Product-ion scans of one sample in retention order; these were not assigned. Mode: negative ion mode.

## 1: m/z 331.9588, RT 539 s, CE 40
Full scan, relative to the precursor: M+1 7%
strong (>30%): 203.0868 202.0788 61.9884
medium (5-30%): 201.0716 143.9918 249.9559

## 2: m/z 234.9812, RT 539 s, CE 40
strong (>30%): 203.0872 202.0788 201.0716
medium (5-30%): 168.9899 59.0140 234.9806

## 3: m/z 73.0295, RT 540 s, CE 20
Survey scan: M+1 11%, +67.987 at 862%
strong (>30%): 57.9935 52.7887 56.0314

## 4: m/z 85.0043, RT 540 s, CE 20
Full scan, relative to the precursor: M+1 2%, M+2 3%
strong (>30%): 53.6041 70.4071 70.5617 69.9894

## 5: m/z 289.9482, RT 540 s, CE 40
strong (>30%): 203.0871 202.0788 61.9885 201.0717
medium (5-30%): 58.0342
weak (<5%): 115.1187 91.0744

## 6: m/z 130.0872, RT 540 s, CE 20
strong (>30%): 130.0873 61.9885

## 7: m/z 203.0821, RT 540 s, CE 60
strong (>30%): 201.0712
medium (5-30%): 59.0137

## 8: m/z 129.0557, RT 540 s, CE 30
strong (>30%): 129.0569 117.0789

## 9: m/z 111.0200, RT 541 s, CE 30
strong (>30%): 111.0202
medium (5-30%): 61.9885 76.3262 89.1424

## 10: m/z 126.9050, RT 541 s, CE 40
strong (>30%): 126.9052
medium (5-30%): 61.9884
weak (<5%): 59.0140 92.8927

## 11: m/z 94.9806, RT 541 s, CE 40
strong (>30%): 76.9700 94.9806
weak (<5%): 76.0780

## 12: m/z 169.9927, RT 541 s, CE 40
strong (>30%): 84.3891 169.9939 54.0010 167.2184

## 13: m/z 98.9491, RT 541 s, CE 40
strong (>30%): 98.9490
medium (5-30%): 59.0139
weak (<5%): 58.9179

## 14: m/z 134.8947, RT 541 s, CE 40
strong (>30%): 134.8947 66.0098 108.0316 93.0207
medium (5-30%): 92.0255 108.0400
weak (<5%): 130.1103

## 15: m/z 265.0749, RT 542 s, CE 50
strong (>30%): 202.0788 203.0873 201.0717
medium (5-30%): 61.9886 134.0472
weak (<5%): 163.1131 156.9600 255.9480 64.0786 119.9471

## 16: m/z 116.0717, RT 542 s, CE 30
strong (>30%): 116.0721 99.9262

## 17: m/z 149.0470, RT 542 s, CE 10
strong (>30%): 61.9885 149.0476 63.9929
medium (5-30%): 114.8398 54.9077 107.1387 94.9605

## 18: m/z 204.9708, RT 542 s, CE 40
strong (>30%): 202.0788 203.0869 201.0716
medium (5-30%): 59.0138 61.9885 119.9476 146.9668

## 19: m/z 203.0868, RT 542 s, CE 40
strong (>30%): 203.0870
medium (5-30%): 201.0723

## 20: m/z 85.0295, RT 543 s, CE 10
strong (>30%): 85.0297 57.9937

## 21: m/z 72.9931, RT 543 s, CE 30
strong (>30%): 72.9932 50.9893 60.1578

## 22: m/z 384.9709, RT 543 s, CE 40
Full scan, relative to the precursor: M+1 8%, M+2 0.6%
strong (>30%): 202.0788 203.0871
medium (5-30%): 201.0722 202.9771

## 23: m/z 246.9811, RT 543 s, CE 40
strong (>30%): 202.0788 203.0871 59.0139 201.0718
medium (5-30%): 141.0173

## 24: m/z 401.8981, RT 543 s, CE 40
strong (>30%): 203.0867 202.0788
medium (5-30%): 201.0725 61.9884 146.9662

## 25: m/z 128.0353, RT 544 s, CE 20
strong (>30%): 128.0354
weak (<5%): 50.7775 79.6856 93.8153

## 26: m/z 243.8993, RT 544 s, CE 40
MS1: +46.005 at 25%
strong (>30%): 202.0788 203.0872 61.9884 201.0714
medium (5-30%): 197.9059 243.8995

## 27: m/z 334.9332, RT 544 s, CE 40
strong (>30%): 202.0788 203.0871 61.9884 201.0717
medium (5-30%): 146.9657 202.1028

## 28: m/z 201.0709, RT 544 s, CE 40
strong (>30%): 201.0721 59.0140
medium (5-30%): 119.0167 91.2512 130.7530 79.7218 70.3862 59.4822

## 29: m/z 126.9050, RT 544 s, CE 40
strong (>30%): 126.9050
medium (5-30%): 61.9883
weak (<5%): 59.0137 116.3635

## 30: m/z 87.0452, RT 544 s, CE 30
strong (>30%): 87.0455
medium (5-30%): 57.8262

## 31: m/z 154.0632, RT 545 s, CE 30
strong (>30%): 113.7835 126.2704

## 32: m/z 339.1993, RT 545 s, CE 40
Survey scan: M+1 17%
strong (>30%): 203.0871 202.0788 339.1993 201.0717 183.0127
medium (5-30%): 202.0556 202.1028
weak (<5%): 61.9885

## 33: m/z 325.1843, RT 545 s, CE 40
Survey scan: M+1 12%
strong (>30%): 203.0871 202.0788 325.1846
medium (5-30%): 201.0716 183.0122 202.0557

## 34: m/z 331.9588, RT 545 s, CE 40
strong (>30%): 202.0788 203.0871 61.9884
medium (5-30%): 201.0714 143.9917 249.9560

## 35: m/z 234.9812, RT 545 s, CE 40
strong (>30%): 202.0788 203.0871 201.0716
medium (5-30%): 168.9895 234.9826

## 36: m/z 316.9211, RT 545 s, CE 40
strong (>30%): 202.0788 203.0872 201.0714
medium (5-30%): 61.9883 146.9663 116.9285

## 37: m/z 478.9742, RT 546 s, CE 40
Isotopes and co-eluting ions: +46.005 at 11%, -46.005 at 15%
strong (>30%): 202.0788 203.0876 201.0726
weak (<5%): 61.9883

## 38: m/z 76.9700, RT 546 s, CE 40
strong (>30%): 76.9702
medium (5-30%): 56.4019 73.7262

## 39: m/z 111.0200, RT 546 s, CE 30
strong (>30%): 111.0202
medium (5-30%): 61.9884 52.0073

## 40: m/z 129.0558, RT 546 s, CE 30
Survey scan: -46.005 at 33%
strong (>30%): 50.2973 77.8037

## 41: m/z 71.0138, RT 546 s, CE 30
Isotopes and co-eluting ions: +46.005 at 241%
strong (>30%): 71.0140 57.0350
medium (5-30%): 63.2207

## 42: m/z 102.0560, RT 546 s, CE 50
strong (>30%): 61.9884 102.0565 75.9400

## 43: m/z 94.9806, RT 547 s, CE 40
strong (>30%): 76.9701 94.9807
medium (5-30%): 68.0143
weak (<5%): 72.9177

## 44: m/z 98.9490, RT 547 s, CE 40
strong (>30%): 98.9491
medium (5-30%): 59.0139
weak (<5%): 52.0175

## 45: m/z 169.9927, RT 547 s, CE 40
strong (>30%): 134.8649 169.9931 55.9079 62.9904

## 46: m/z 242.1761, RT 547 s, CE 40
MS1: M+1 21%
strong (>30%): 203.0872 202.0788 201.0722
medium (5-30%): 242.1765
weak (<5%): 61.9886

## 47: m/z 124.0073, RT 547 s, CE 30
strong (>30%): 124.0073
medium (5-30%): 68.0271

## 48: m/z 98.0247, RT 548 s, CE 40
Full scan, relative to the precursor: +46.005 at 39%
strong (>30%): 98.0248
medium (5-30%): 51.8727
weak (<5%): 65.6939

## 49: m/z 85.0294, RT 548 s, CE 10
strong (>30%): 85.0296 57.9934
medium (5-30%): 73.0661

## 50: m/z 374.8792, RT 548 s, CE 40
strong (>30%): 202.0788 203.0872
medium (5-30%): 201.0727 61.9885 146.9664 119.9469

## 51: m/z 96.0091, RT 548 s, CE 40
strong (>30%): 96.0091
medium (5-30%): 65.3399 50.0529 51.3363

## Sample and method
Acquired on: Thermo Orbitrap Exploris 120
Preparation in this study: 25 mg colon homogenized in 80% methanol, extracted at -20°C, dried, reconstituted; HILIC (Atlantis BEH Z-HILIC) LC-MS on Orbitrap Exploris 120, negative ESI, m/z 70-1050; pooled QC.
Method: QC scan range m/z 70-1050
Run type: pooled QC
This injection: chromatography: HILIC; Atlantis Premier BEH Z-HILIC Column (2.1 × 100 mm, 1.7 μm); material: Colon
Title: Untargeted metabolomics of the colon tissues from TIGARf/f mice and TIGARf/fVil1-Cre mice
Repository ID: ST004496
